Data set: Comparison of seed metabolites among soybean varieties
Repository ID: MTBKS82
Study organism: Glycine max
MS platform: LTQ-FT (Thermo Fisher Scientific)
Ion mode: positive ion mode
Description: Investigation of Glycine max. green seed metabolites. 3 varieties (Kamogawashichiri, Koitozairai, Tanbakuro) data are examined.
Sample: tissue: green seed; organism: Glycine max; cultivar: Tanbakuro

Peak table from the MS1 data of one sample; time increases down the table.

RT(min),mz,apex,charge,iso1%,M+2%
0.65,235.181,1.2e4,-,-,-
1.15,235.182,8.6e3,1,15,-
1.34,235.181,8.6e3,-,-,-
1.39,380.032,5.8e3,-,-,-
2.84,235.181,6.2e3,-,-,-
3.09,235.180,6.8e3,-,-,-
3.45,235.182,5.9e3,1,19,-
3.72,235.181,5.9e3,-,-,-
4.07,235.181,6.0e3,-,-,-
4.65,235.181,6.5e3,1,19,-
4.95,192.063,6.7e3,-,-,-
4.98,265.016,1.9e4,1,13,26
4.98,192.062,7.4e3,-,-,-
4.98,242.000,6.2e3,-,-,-
5.02,197.041,1.2e4,-,-,-
5.02,562.337,9.3e3,2,106,-
5.05,265.016,1.7e4,1,14,29
5.05,266.016,7.8e3,-,-,-
5.08,192.062,8.6e3,-,-,-
5.08,376.039,5.5e3,-,-,-
5.11,197.041,1.0e4,-,-,-
5.28,1101.699,9.7e3,1,76,-
5.47,1139.655,3.6e4,1,67,28
5.47,1139.615,6.7e3,1,49,-
5.59,290.850,6.6e3,-,-,-
5.66,710.655,1.7e4,-,-,-
5.66,290.847,1.7e4,-,-,-
5.66,374.809,1.5e4,-,-,-
5.66,542.731,1.1e4,-,-,-
5.66,628.692,9.2e3,-,-,-
5.66,292.846,5.8e3,-,-,-
6.16,564.215,8.0e4,1,12,-
6.16,564.226,1.5e4,-,-,-
6.16,455.117,5.8e3,-,-,-
6.20,652.232,5.5e3,-,-,-
6.23,324.115,1.6e4,-,-,-
6.23,810.416,6.0e3,2,81,-
6.31,490.177,4.4e4,1,15,-
6.31,519.179,2.8e4,-,-,-
6.31,490.160,7.1e3,-,-,-
6.31,1139.655,6.2e3,1,60,-
6.35,832.294,1.7e4,-,-,-
6.35,723.196,1.2e4,1,24,-
6.38,432.171,2.6e4,1,25,-
6.38,774.288,1.0e4,1,30,-
6.38,788.304,1.0e4,1,23,-
6.38,1116.406,7.5e3,-,-,-
6.42,446.187,4.5e4,1,10,-
6.42,446.195,8.5e3,-,-,-
6.42,446.173,6.8e3,-,-,-
6.42,594.224,6.2e3,-,-,-
6.42,446.201,5.9e3,-,-,-
6.45,381.079,4.3e4,1,9,-
6.45,360.150,2.1e4,1,13,-
6.45,381.085,6.3e3,-,-,-
6.45,685.240,6.2e3,1,47,-
6.49,325.113,2.0e4,1,18,-
6.49,264.071,1.4e4,-,-,-
6.49,649.219,9.2e3,-,-,-
6.49,487.166,6.0e3,-,-,-
6.49,325.117,5.6e3,-,-,-
6.56,458.187,1.1e4,-,-,-
6.60,504.192,1.0e5,1,17,5
6.60,504.175,1.5e4,1,27,-
6.60,666.246,1.3e4,-,-,-
6.60,162.076,6.0e3,-,-,-
6.63,846.309,2.4e4,1,41,-
6.63,504.202,1.5e4,-,-,-
6.63,1188.429,1.4e4,1,49,-
6.71,702.267,2.2e4,1,31,7
6.71,432.172,1.4e4,-,-,-
6.71,1139.654,8.2e3,1,61,31
6.83,517.225,2.4e4,-,-,-
6.83,376.038,6.4e3,-,-,-
6.90,290.135,5.1e4,-,-,-
6.90,664.117,1.6e4,1,48,-
6.93,641.191,2.7e5,-,-,-
6.93,641.206,3.9e4,-,-,-
6.93,321.601,1.2e4,-,-,-
6.93,1494.530,5.3e3,-,-,-
6.96,460.203,1.8e4,-,-,-
6.96,492.157,1.2e4,-,-,-
6.96,1218.779,6.6e3,-,-,-
6.99,322.107,5.4e4,1,19,-
6.99,322.111,1.2e4,-,-,-
6.99,322.100,1.0e4,-,-,-
6.99,643.210,7.5e3,-,-,-
6.99,322.114,7.4e3,-,-,-
7.02,664.225,1.2e4,1,35,-
7.06,322.093,5.5e3,-,-,-
7.13,304.151,1.4e4,-,-,-
7.13,230.990,6.3e3,-,-,-
7.24,360.150,1.2e4,-,-,-
7.24,230.990,7.4e3,-,-,-
7.35,342.086,5.2e3,-,-,-
7.39,492.175,2.8e4,1,10,-
7.39,381.080,9.6e3,-,-,-
7.43,235.181,5.3e3,-,-,-
7.60,235.181,5.2e3,-,-,-
7.97,1139.655,6.8e3,-,-,-
